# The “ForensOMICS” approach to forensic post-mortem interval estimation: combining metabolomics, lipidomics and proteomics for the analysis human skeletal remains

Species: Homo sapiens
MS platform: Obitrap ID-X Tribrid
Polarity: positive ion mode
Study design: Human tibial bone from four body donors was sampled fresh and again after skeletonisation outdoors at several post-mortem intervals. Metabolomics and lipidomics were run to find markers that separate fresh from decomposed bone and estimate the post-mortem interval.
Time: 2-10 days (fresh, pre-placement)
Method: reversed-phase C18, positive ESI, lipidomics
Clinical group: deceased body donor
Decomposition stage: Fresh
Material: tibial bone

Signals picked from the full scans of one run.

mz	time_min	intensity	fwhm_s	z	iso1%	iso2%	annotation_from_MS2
617.515	5.59	2.1e6	11	1	46	8
657.507	5.59	1.8e6	7	-	-	-
531.408	5.68	3.7e7	6	1	35	5	C30H59O5S+
576.466	5.68	3.3e7	6	1	36	7	C32H66NO5S+
553.391	5.68	5.2e6	6	1	35	7
678.567	5.75	7.4e6	6	1	45	-
680.582	5.78	4.0e6	7	1	48	-
645.968	5.83	2.3e6	29	-	-	-
689.560	5.85	2.4e7	6	1	43	10
652.552	5.85	3.6e6	8	-	-	-	C39H74NO6+
703.508	5.91	5.0e6	28	-	-	-
659.482	5.91	4.9e6	138	2	77	-
725.522	5.91	4.7e6	50	2	73	-
615.456	5.91	4.4e6	86	-	-	-
747.535	5.91	4.1e6	25	2	77	-
681.997	5.91	3.9e6	25	1	17	-
658.511	5.91	3.6e6	38	-	-	-
769.548	5.91	3.2e6	24	2	88	-
689.493	5.91	2.9e6	43	-	-	-
667.480	5.91	2.9e6	47	2	66	-
791.560	5.91	2.9e6	13	2	77	-
645.467	5.91	2.8e6	56	1	34	-
702.537	5.91	2.7e6	25	1	36	8
593.944	5.91	2.5e6	45	-	-	-
733.519	5.91	2.3e6	55	1	38	-
813.574	5.91	2.2e6	14	2	83	-
601.440	5.91	2.1e6	171	-	-	-
623.955	5.91	2.1e6	28	-	-	-
579.427	5.91	2.0e6	40	1	24	-
571.429	5.92	3.3e6	56	-	-	-
678.567	5.98	7.6e6	7	1	49	-
633.509	5.98	1.9e6	8	1	38	12	C39H69O6+
719.571	6.05	5.0e6	7	1	48	11	C39H79N2O7P [M+H]+
850.676	6.24	1.9e6	12	1	55	-
447.384	6.30	8.3e6	6	1	32	-	C29H51O3+
703.633	6.40	2.4e6	4	-	-	-
862.625	6.40	2.1e6	6	1	47	23	Hex2Cer 34:1;O2, C46H87NO13 [M+H]+
727.564	6.40	1.9e6	8	-	-	-
703.576	6.44	5.2e8	6	1	44	10
725.557	6.44	1.9e7	7	1	46	-
723.050	6.44	1.7e6	6	1	19	-
732.552	6.45	2.3e6	7	-	-	-
782.570	6.49	1.9e6	6	1	49	15
729.592	6.56	8.9e6	8	1	47	12	C41H81N2O6P [M+H]+
1194.818	6.56	6.6e6	5	1	77	40
758.570	6.68	1.2e7	6	1	48	-	C42H81NO8P+
571.931	6.70	1.9e6	42	-	-	-
593.443	6.71	3.5e6	105	-	-	-
760.577	6.71	1.9e6	8	1	20	-
784.586	6.77	3.6e6	7	1	50	16
680.583	6.77	1.8e6	20	-	-	-
510.489	6.78	7.5e6	6	1	35	5	Cer 32:1;O2, C32H63NO3 [M+H]+
492.479	6.78	6.2e6	5	1	36	6	C32H62NO2+
705.592	6.81	5.4e7	6	1	45	11	C39H82N2O6P+
631.497	6.81	2.6e6	5	1	44	10
727.574	6.81	2.3e6	6	1	47	-
623.453	6.86	2.5e6	119	-	-	-
689.995	6.86	2.1e6	43	-	-	-
536.504	6.89	8.0e6	6	1	38	8	C34H65NO3 [M+H]+
518.494	6.89	5.1e6	5	1	37	6	C34H64NO2+
558.486	6.89	1.9e6	5	1	42	11
536.166	6.94	4.0e6	5	1	49	26
717.591	6.95	2.5e7	6	1	45	10	C40H81N2O6P [M+H]+
746.564	6.98	2.5e6	42	-	-	-
711.506	6.98	2.3e6	83	1	38	-
527.403	6.98	1.8e6	43	-	-	-
790.589	6.98	1.7e6	41	1	32	-
549.417	7.03	2.2e6	90	1	30	-
908.719	7.14	3.7e6	7	-	-	-
611.465	7.14	2.6e6	5	1	41	-
980.775	7.14	1.9e6	11	1	57	-
942.739	7.14	1.9e6	8	1	59	-
606.510	7.14	1.9e6	7	1	42	-
978.760	7.14	1.8e6	8	1	65	-
742.576	7.15	2.5e6	5	1	41	-	PC O-34:3, C42H80NO7P [M+H]+
369.353	7.15	2.3e6	6	1	30	-	C27H45+
934.734	7.18	4.8e6	7	1	58	-
909.722	7.18	2.2e6	7	1	47	-
936.749	7.19	4.1e6	11	1	57	-
656.583	7.21	1.7e6	6	1	61	-
546.487	7.24	2.5e6	3	1	43	-
524.505	7.25	6.3e6	5	1	36	6	C33H65NO3 [M+H]+
962.765	7.25	5.8e6	19	1	66	-
506.494	7.25	4.3e6	5	1	35	6	C33H64NO2+
637.469	7.29	4.8e6	113	2	72	-
632.526	7.29	4.2e6	6	1	45	8	DG 36:5, C39H66O5 [M+NH4]+
704.010	7.29	3.9e6	37	2	48	-
682.599	7.29	3.6e6	7	1	48	14
964.779	7.29	3.5e6	21	-	-	-
615.958	7.29	3.0e6	145	-	-	-
719.607	7.29	2.9e6	5	1	47	10
744.590	7.29	2.1e6	5	1	48	-
712.008	7.29	2.1e6	49	-	-	-
835.586	7.29	1.8e6	8	-	-	-
660.557	7.29	1.7e6	5	1	50	13
734.570	7.37	1.4e7	6	1	44	12
988.782	7.38	6.4e6	11	1	63	-
990.795	7.38	4.5e6	11	1	50	-
965.707	7.39	1.9e6	14	1	72	-
960.751	7.40	5.3e6	14	1	64	-
